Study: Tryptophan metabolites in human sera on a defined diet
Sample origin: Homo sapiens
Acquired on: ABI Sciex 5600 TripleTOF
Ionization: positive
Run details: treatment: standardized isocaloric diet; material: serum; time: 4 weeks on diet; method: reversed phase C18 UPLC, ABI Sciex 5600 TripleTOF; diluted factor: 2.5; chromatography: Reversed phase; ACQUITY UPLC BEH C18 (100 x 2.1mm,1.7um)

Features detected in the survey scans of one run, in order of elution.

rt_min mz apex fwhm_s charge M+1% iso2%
3.45 205.109 7.1e2 16 - - -
3.45 144.114 6.9e2 11 - - -
3.45 225.282 5.8e2 9 - - -
3.45 219.197 5.7e2 11 - - -
3.45 118.096 4.8e2 30 - - -
3.45 194.137 4.6e2 11 - - -
3.45 210.945 4.4e2 21 - - -
3.45 128.962 4.4e2 34 - - -
3.45 136.934 3.9e2 11 - - -
3.45 128.981 3.8e2 9 - - -
3.45 258.915 3.5e2 14 - - -
3.45 114.100 3.5e2 11 - - -
3.45 170.097 3.2e2 14 - - -
3.45 91.061 3.2e2 11 - - -
3.45 129.081 3.1e2 41 - - -
3.45 145.968 2.7e2 14 - - -
3.45 95.093 2.4e2 11 - - -
3.45 212.995 2.4e2 11 - - -
3.45 113.043 2.3e2 14 - - -
3.45 177.964 2.2e2 16 - - -
3.45 168.118 2.1e2 11 - - -
3.45 143.095 2.0e2 16 - - -
3.45 141.082 2.0e2 11 - - -
3.45 132.078 1.9e2 16 - - -
3.45 129.065 1.9e2 14 - - -
3.45 128.080 1.9e2 28 - - -
3.45 279.187 1.8e2 16 - - -
3.45 235.194 1.7e2 41 - - -
3.45 102.100 1.7e2 11 - - -
3.45 93.077 1.6e2 16 - - -
3.45 86.103 1.5e2 32 - - -
3.45 102.022 1.1e2 55 - - -
3.45 88.084 1.0e2 7 - - -
3.45 75.049 9.5e1 46 - - -
3.49 183.119 1.7e2 16 - - -
3.53 125.974 4.6e1 30 - - -
3.57 392.334 1.8e2 9 - - -
3.57 279.123 1.8e2 39 - - -
3.57 197.937 1.7e2 7 - - -
3.57 234.115 1.5e2 44 - - -
3.57 202.973 1.2e2 25 - - -
3.57 171.098 1.1e2 21 - - -
3.57 174.095 9.0e1 16 - - -
3.57 144.078 8.3e1 37 - - -
3.57 91.511 8.0e1 23 - - -
3.57 125.997 7.0e1 16 - - -
3.57 109.037 6.2e1 55 - - -
3.57 133.041 6.1e1 39 - - -
3.57 155.121 5.8e1 21 - - -
3.61 146.073 1.4e2 11 - - -
3.61 107.959 1.1e2 30 - - -
3.61 168.082 8.3e1 21 - - -
3.61 98.067 5.4e1 32 - - -
3.61 85.947 4.2e1 55 - - -
3.61 131.130 4.0e1 16 - - -
3.64 136.074 6.1e2 51 - - -
3.64 391.328 4.2e2 14 - - -
3.64 141.971 3.3e2 44 - - -
3.64 341.131 2.7e2 25 - - -
3.64 465.498 2.6e2 11 - - -
3.64 98.991 2.6e2 11 - - -
3.64 335.163 2.5e2 23 - - -
3.64 383.336 2.4e2 14 - - -
3.64 358.243 2.1e2 9 - - -
3.64 351.344 1.7e2 14 - - -
3.64 243.909 1.7e2 16 - - -
3.64 195.140 1.7e2 11 - - -
3.64 270.306 1.6e2 14 - - -
3.64 96.052 1.3e2 55 - - -
3.64 279.190 9.7e1 30 - - -
3.64 271.292 9.6e1 34 - - -
3.64 230.124 9.4e1 16 - - -
3.64 135.129 9.0e1 11 - - -
3.64 163.127 8.9e1 30 - - -
3.64 156.115 8.7e1 37 - - -
3.64 113.116 8.7e1 71 - - -
3.64 113.071 8.3e1 16 - - -
3.64 167.123 8.0e1 18 - - -
3.64 185.003 7.9e1 64 - - -
3.64 211.164 6.8e1 23 - - -
3.64 174.130 6.1e1 14 - - -
3.64 113.143 5.4e1 18 - - -
3.64 121.111 5.1e1 21 - - -
3.64 85.001 4.7e1 16 - - -
3.68 100.083 2.6e2 14 - - -
3.68 126.976 1.8e2 14 - - -
3.68 72.085 9.3e1 44 - - -
3.68 143.045 8.9e1 57 - - -
3.68 100.120 4.7e1 39 - - -
3.68 102.063 4.5e1 41 - - -
3.68 68.998 4.0e1 32 - - -
3.68 101.948 3.9e1 16 - - -
3.72 166.102 2.6e2 16 - - -
3.76 195.121 7.0e2 23 - - -
3.76 271.144 2.8e2 21 - - -
3.76 132.114 2.7e2 11 - - -
3.76 197.105 5.6e1 21 - - -
3.80 114.100 3.8e2 9 - - -
3.80 147.127 1.2e2 44 - - -
3.80 123.127 1.1e2 28 - - -
3.80 152.084 9.4e1 25 - - -
3.80 160.977 6.2e1 30 - - -
3.80 209.964 5.9e1 21 - - -
3.80 212.112 3.9e1 18 - - -
3.84 239.114 9.0e2 9 - - -
3.84 181.104 8.1e2 9 - - -
3.84 213.134 6.8e2 9 - - -
3.84 103.047 6.1e2 7 - - -
3.84 133.098 5.9e2 12 - - -
3.84 163.091 5.1e2 9 - - -
3.84 135.092 4.7e2 9 - - -
3.84 153.105 3.0e2 9 - - -
3.84 93.076 1.7e2 14 - - -
3.84 183.118 1.7e2 16 - - -
3.84 384.345 9.3e1 44 - - -
3.84 135.055 6.1e1 14 - - -
3.87 275.919 2.4e2 18 - - -
3.87 132.974 1.1e2 11 - - -
3.87 169.114 1.1e2 21 - - -
3.87 381.323 6.1e1 14 - - -
3.87 179.122 4.3e1 23 - - -
3.91 156.083 8.4e1 32 - - -
3.91 116.983 7.0e1 46 - - -
3.91 108.053 6.5e1 32 - - -
3.91 236.195 5.1e1 21 - - -
3.95 130.060 4.2e2 11 - - -
3.95 279.121 4.0e2 11 - - -
3.95 383.338 3.0e2 11 - - -
3.95 155.097 3.0e2 18 - - -
3.95 203.074 3.0e2 14 - - -
3.95 371.143 3.0e2 14 - - -
3.95 157.981 2.5e2 14 - - -
3.95 90.953 2.3e2 11 - - -
3.95 104.080 2.2e2 14 - - -
3.95 110.018 1.8e2 9 - - -
3.95 135.957 1.8e2 9 - - -
3.95 258.914 1.8e2 16 - - -
3.95 132.014 1.8e2 9 - - -
3.95 153.142 1.6e2 30 - - -
3.95 146.074 1.6e2 14 - - -
3.95 232.147 1.3e2 14 - - -
3.95 174.128 1.3e2 9 - - -
3.95 116.080 1.2e2 14 - - -
3.95 154.064 1.1e2 21 - - -
3.95 86.066 1.0e2 131 - - -
3.95 130.097 1.0e2 18 - - -
3.95 181.139 8.8e1 16 - - -
3.95 87.950 8.2e1 129 - - -
3.95 148.948 8.0e1 21 - - -
3.95 303.916 7.7e1 18 - - -
3.95 122.091 7.3e1 21 - - -
3.95 154.981 5.6e1 23 - - -
3.99 268.137 4.6e2 7 - - -
3.99 126.970 1.2e2 25 - - -
3.99 177.072 9.6e1 37 - - -
3.99 237.969 7.4e1 14 - - -
3.99 158.168 7.1e1 44 - - -
3.99 111.089 4.9e1 14 - - -
4.03 114.101 6.8e2 9 - - -
4.03 349.329 5.6e1 14 - - -
4.07 201.129 4.0e2 16 - - -
4.07 187.080 2.3e2 14 - - -
4.07 172.113 1.5e2 28 - - -
4.07 200.116 8.4e1 16 - - -
4.07 153.070 8.3e1 48 - - -
4.07 223.087 8.3e1 16 - - -
4.07 139.052 7.9e1 23 - - -
4.07 99.088 7.4e1 14 - - -
4.07 358.243 7.1e1 21 - - -
4.07 150.141 5.5e1 14 - - -
4.10 195.083 7.6e2 14 - - -
4.10 240.034 4.8e2 7 - - -
4.10 81.075 4.6e2 9 - - -
4.10 137.073 3.2e2 12 - - -
4.10 97.072 2.3e2 14 - - -
4.10 109.074 2.0e2 14 - - -
4.10 113.069 1.4e2 23 - - -
4.10 127.086 1.2e2 37 - - -
4.10 134.081 7.3e1 23 - - -
4.10 101.031 6.2e1 21 - - -
4.10 161.111 5.1e1 28 - - -
4.14 244.029 2.5e2 18 - - -
4.14 87.050 2.0e2 11 - - -
4.14 111.053 1.1e2 14 - - -
4.14 190.125 1.0e2 16 - - -
4.14 281.082 6.4e1 44 - - -
4.18 103.964 1.1e2 44 - - -
4.18 154.137 8.5e1 12 - - -
4.18 118.947 7.7e1 16 - - -
4.18 188.074 6.7e1 28 - - -
4.18 70.070 5.7e1 41 - - -
4.22 155.122 3.6e2 14 - - -
4.22 137.108 2.5e2 14 - - -
4.22 161.027 1.0e2 39 - - -
4.22 225.983 9.9e1 32 - - -
4.22 196.932 9.0e1 18 - - -
4.22 95.056 8.0e1 57 - - -
4.22 179.087 7.4e1 21 - - -
4.22 188.146 7.0e1 11 - - -
4.22 217.883 6.0e1 16 - - -
4.22 111.126 4.9e1 55 - - -
4.26 154.101 7.8e1 78 - - -
4.30 153.105 6.0e2 11 - - -
4.30 89.066 3.6e2 7 - - -
4.30 195.142 2.8e2 21 - - -
4.30 171.117 2.4e2 16 - - -
4.30 341.133 2.0e2 21 - - -
4.30 93.076 1.3e2 11 - - -
4.30 200.096 9.1e1 28 - - -
4.30 245.919 8.9e1 11 - - -
4.30 101.948 7.6e1 37 - - -
4.30 85.947 6.1e1 55 - - -
4.30 114.064 6.1e1 9 - - -
4.30 167.087 5.9e1 16 - - -
4.30 88.082 5.3e1 21 - - -
4.33 138.104 7.8e2 9 - - -
4.33 111.089 4.6e2 9 - - -
4.33 155.091 1.4e2 18 - - -
4.33 171.013 8.4e1 101 - - -
4.33 212.998 6.9e1 11 - - -
4.33 152.084 6.0e1 14 - - -
4.37 89.946 7.4e2 55 - - -
4.37 113.973 5.1e2 37 - - -
4.37 115.974 5.0e2 18 - - -
4.37 98.969 4.9e2 39 - - -
4.37 279.123 4.2e2 16 - - -
4.37 139.019 4.0e2 14 - - -
4.37 391.329 4.0e2 12 - - -
4.37 143.971 3.9e2 21 - - -
4.37 225.281 3.5e2 11 - - -
4.37 355.147 2.8e2 14 - - -
4.37 99.976 2.5e2 55 - - -
4.37 203.073 2.5e2 21 - - -
4.37 258.124 2.2e2 18 - - -
4.37 131.979 2.2e2 16 - - -
4.37 383.338 2.1e2 9 - - -
4.37 211.120 2.0e2 12 - - -
4.37 219.085 1.9e2 25 - - -
4.37 161.032 1.9e2 14 - - -
4.37 124.050 1.9e2 18 - - -
4.37 369.393 1.9e2 18 - - -
4.37 94.972 1.8e2 37 - - -
4.37 384.344 1.7e2 37 - - -
4.37 138.066 1.5e2 12 - - -
4.37 197.100 1.4e2 39 - - -
4.37 141.001 1.4e2 57 - - -
4.37 270.309 1.4e2 9 - - -
4.37 372.145 1.3e2 14 - - -
4.37 327.114 1.3e2 21 - - -
4.37 94.072 1.3e2 16 - - -
4.37 220.203 1.3e2 16 - - -
4.37 121.076 1.2e2 14 - - -
4.37 170.099 1.1e2 16 - - -
4.37 182.980 1.1e2 14 - - -
4.37 201.028 1.1e2 16 - - -
4.37 133.941 1.0e2 25 - - -
4.37 191.955 1.0e2 53 - - -
4.37 151.126 9.9e1 41 - - -
4.37 112.085 9.5e1 44 - - -
4.37 132.014 9.2e1 9 - - -
4.37 97.961 8.8e1 16 - - -
4.37 253.205 8.3e1 7 - - -
4.37 131.942 8.3e1 18 - - -
4.37 143.094 7.7e1 16 - - -
4.37 98.068 7.2e1 41 - - -
4.37 218.954 7.1e1 18 - - -
4.37 135.055 6.5e1 32 - - -
4.37 125.997 6.3e1 18 - - -
4.37 99.956 5.6e1 28 - - -
4.41 126.975 2.7e2 85 - - -
4.41 126.066 2.1e2 12 - - -
4.41 143.047 8.7e1 80 - - -
4.41 82.019 6.0e1 76 - - -
4.45 219.199 2.0e2 16 - - -
4.45 149.074 1.1e2 14 - - -
4.49 118.132 2.1e2 48 - - -
4.49 165.106 5.4e1 41 - - -
4.53 125.107 4.5e2 9 - - -
4.53 143.118 3.0e2 21 - - -
4.53 84.965 2.7e2 37 - - -
4.53 261.161 1.7e2 14 - - -
4.53 212.995 1.3e2 18 - - -
4.56 358.237 6.8e2 9 - - -
4.56 95.093 5.7e2 11 - - -
4.56 147.079 3.8e2 11 - - -
4.56 68.998 4.4e1 28 - - -
4.60 141.103 7.9e2 11 - - -
4.60 158.132 7.4e2 11 - - -
4.60 145.943 5.4e2 57 - - -
4.60 137.108 5.3e2 16 - - -
4.60 195.932 5.0e2 48 - - -
4.60 155.120 3.7e2 23 - - -
4.60 151.090 3.5e2 9 - - -
4.60 171.165 3.4e2 7 - - -
4.60 371.144 2.6e2 39 - - -
4.60 367.341 2.6e2 16 - - -
4.60 172.994 2.2e2 14 - - -
4.60 155.086 1.7e2 16 - - -
4.60 268.135 1.7e2 21 - - -
4.60 202.161 1.6e2 11 - - -
4.60 119.096 1.5e2 16 - - -
4.60 199.114 1.4e2 37 - - -
4.60 167.122 1.3e2 30 - - -
4.60 193.141 1.2e2 55 - - -
4.60 104.017 1.1e2 30 - - -
4.60 243.909 1.0e2 32 - - -
4.60 118.948 1.0e2 41 - - -
4.60 171.096 9.5e1 18 - - -
4.60 163.956 7.3e1 23 - - -
4.60 115.096 6.5e1 48 - - -
4.64 236.964 2.9e2 71 - - -
4.64 156.980 2.4e2 18 - - -
4.64 115.083 1.7e2 21 - - -
4.64 122.974 1.2e2 46 - - -
4.64 172.150 1.1e2 64 - - -
4.64 125.976 6.7e1 28 - - -
4.68 171.117 9.1e2 9 - - -
4.68 195.120 7.6e2 12 - - -
4.68 177.107 6.4e2 12 - - -
4.68 236.193 3.3e2 14 - - -
4.68 194.135 2.7e2 14 - - -
4.68 107.094 2.7e2 16 - - -
4.68 135.092 2.6e2 9 - - -
4.68 313.178 2.5e2 28 - - -
4.68 123.066 2.2e2 44 - - -
4.68 140.082 1.5e2 21 - - -
4.68 175.993 1.4e2 30 - - -
4.68 200.093 1.2e2 14 - - -
4.68 108.090 1.1e2 9 - - -
4.68 97.072 9.8e1 11 - - -
4.68 131.129 8.7e1 30 - - -
4.68 100.120 5.0e1 32 - - -
4.72 120.054 3.8e2 12 - - -
4.72 144.115 1.6e2 25 - - -
4.72 138.991 8.1e1 41 - - -
4.76 117.968 3.4e2 18 - - -
4.76 172.007 2.8e2 9 - - -
4.76 224.092 2.3e2 11 - - -
4.76 85.035 2.1e2 7 - - -
4.76 187.077 2.1e2 25 - - -
4.76 104.079 1.4e2 18 - - -
4.76 132.974 1.4e2 18 - - -
4.76 175.132 1.2e2 23 - - -
4.76 133.039 1.2e2 28 - - -
4.76 271.292 1.1e2 28 - - -
4.76 100.940 1.0e2 21 - - -
4.76 223.931 1.0e2 28 - - -
4.76 199.119 9.6e1 18 - - -
4.76 154.981 8.4e1 28 - - -
4.76 108.053 7.9e1 41 - - -
4.76 395.373 6.7e1 18 - - -
4.79 239.174 4.3e2 18 - - -
4.79 214.165 2.9e2 9 - - -
4.79 288.061 2.2e2 16 - - -
4.79 235.192 6.9e1 18 - - -
4.83 155.096 1.4e2 28 - - -
4.87 245.162 7.6e2 14 - - -
4.87 223.120 1.2e2 28 - - -
4.87 303.917 8.9e1 41 - - -
4.87 167.085 8.8e1 21 - - -
4.91 129.079 3.5e2 11 - - -
4.91 267.153 2.6e2 7 - - -
4.91 193.139 1.1e2 18 - - -
4.91 253.206 8.1e1 11 - - -
4.95 103.047 3.3e2 18 - - -
4.95 87.051 5.4e1 21 - - -
4.95 184.903 3.9e1 23 - - -
4.95 223.086 3.8e1 28 - - -
4.95 75.049 3.7e1 18 - - -
4.99 151.088 8.5e2 7 - - -
4.99 123.091 8.2e2 11 - - -
4.99 137.075 3.0e2 14 - - -
4.99 141.105 2.8e2 11 - - -
4.99 383.337 2.5e2 18 - - -
4.99 234.109 2.5e2 21 - - -
4.99 161.028 2.0e2 11 - - -
4.99 225.981 1.9e2 14 - - -
4.99 125.071 1.6e2 11 - - -
4.99 101.949 1.4e2 14 - - -
4.99 90.514 1.1e2 16 - - -
4.99 90.954 1.0e2 11 - - -
4.99 351.344 1.0e2 41 - - -
4.99 113.043 1.0e2 14 - - -
4.99 270.306 8.8e1 14 - - -
4.99 107.057 8.3e1 14 - - -
4.99 100.121 8.1e1 14 - - -
4.99 109.074 7.7e1 18 - - -
4.99 157.111 5.0e1 18 - - -
5.02 139.087 2.3e2 14 - - -
5.02 128.080 7.7e1 32 - - -
5.02 153.070 6.9e1 23 - - -
5.10 297.224 4.0e2 9 - - -
5.10 101.068 3.2e2 23 - - -
5.10 129.066 2.6e2 23 - - -
5.10 83.055 2.1e2 21 - - -
5.14 215.147 5.4e2 18 - - -
5.14 279.188 2.8e2 14 - - -
5.14 279.124 2.5e2 14 - - -
5.14 369.395 2.1e2 14 - - -
5.14 116.081 1.9e2 9 - - -
